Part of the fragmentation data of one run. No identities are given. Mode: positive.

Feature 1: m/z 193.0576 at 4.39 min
M/Z,rel. int.
89.9638,32
129.0635,48
134.0211,36
135.0420,57
142.0052,57
143.0254,74
161.0369,89
170.0390,97
185.0621,100
193.0588,54

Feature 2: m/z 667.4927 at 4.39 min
M/Z,rel. int.
81.0324,20
125.0513,15
159.0330,7
163.1472,16
243.1696,26
244.1738,9
345.2401,100
346.2465,37
349.1396,38
657.2197,6

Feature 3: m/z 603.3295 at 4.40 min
M/Z,rel. int.
81.0315,26
125.0571,18
183.0991,9
243.1729,32
281.0761,6
345.2398,100
346.2422,31
349.1423,43
386.1116,8
491.1414,6

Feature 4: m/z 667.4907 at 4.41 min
M/Z,rel. int.
81.0322,20
125.0573,27
203.1817,8
243.1735,47
345.2424,100
346.2439,37
347.2453,6
349.1428,54
386.2673,6
405.1187,7

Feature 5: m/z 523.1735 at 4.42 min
M/Z,rel. int.
229.0857,6
265.0840,100
266.0886,20
267.1020,25
281.0798,58
299.0894,9
300.0942,4
371.1037,4
405.1179,4
411.1524,4

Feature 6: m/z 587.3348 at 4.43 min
M/Z,rel. int.
81.0290,22
125.0568,27
183.0978,19
229.0839,20
243.1760,36
265.0803,24
345.2401,100
346.2441,30
349.1419,27
371.1027,23

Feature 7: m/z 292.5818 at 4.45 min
M/Z,rel. int.
163.0265,2
179.0688,2
200.0441,3
251.0679,100
252.0708,15
269.0804,23
289.0954,2

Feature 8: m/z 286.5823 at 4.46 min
M/Z,rel. int.
204.1844,7
229.0879,62
241.0587,9
257.0649,10
266.0723,46
271.0210,7
273.0945,8
274.0653,7
275.0743,100
285.0585,8

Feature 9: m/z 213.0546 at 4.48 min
M/Z,rel. int.
100.0726,17
143.9960,19
150.1791,16
157.0613,20
161.0895,23
186.0564,15
187.0391,15
190.0331,18
210.0690,19
213.0556,100

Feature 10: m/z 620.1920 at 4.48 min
M/Z,rel. int.
274.1691,79
285.0512,72
296.0779,89
297.0450,76
392.1211,74
393.1147,66
394.1273,69
401.1171,70
402.1158,100
506.1476,94

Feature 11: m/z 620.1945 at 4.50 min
M/Z,rel. int.
331.0520,68
351.9615,82
361.2322,86
363.9417,62
393.1275,94
401.1163,100
402.1205,70
499.1610,72
507.1446,99
541.0116,64

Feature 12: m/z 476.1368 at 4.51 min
M/Z,rel. int.
213.0559,3
229.0865,19
230.0859,5
245.1172,8
251.0684,100
252.0717,11
269.0819,22
270.0824,2
371.1026,9
380.1125,3

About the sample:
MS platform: maXis 4G
Run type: blank
Method: maXis 4G LC-MS
Title: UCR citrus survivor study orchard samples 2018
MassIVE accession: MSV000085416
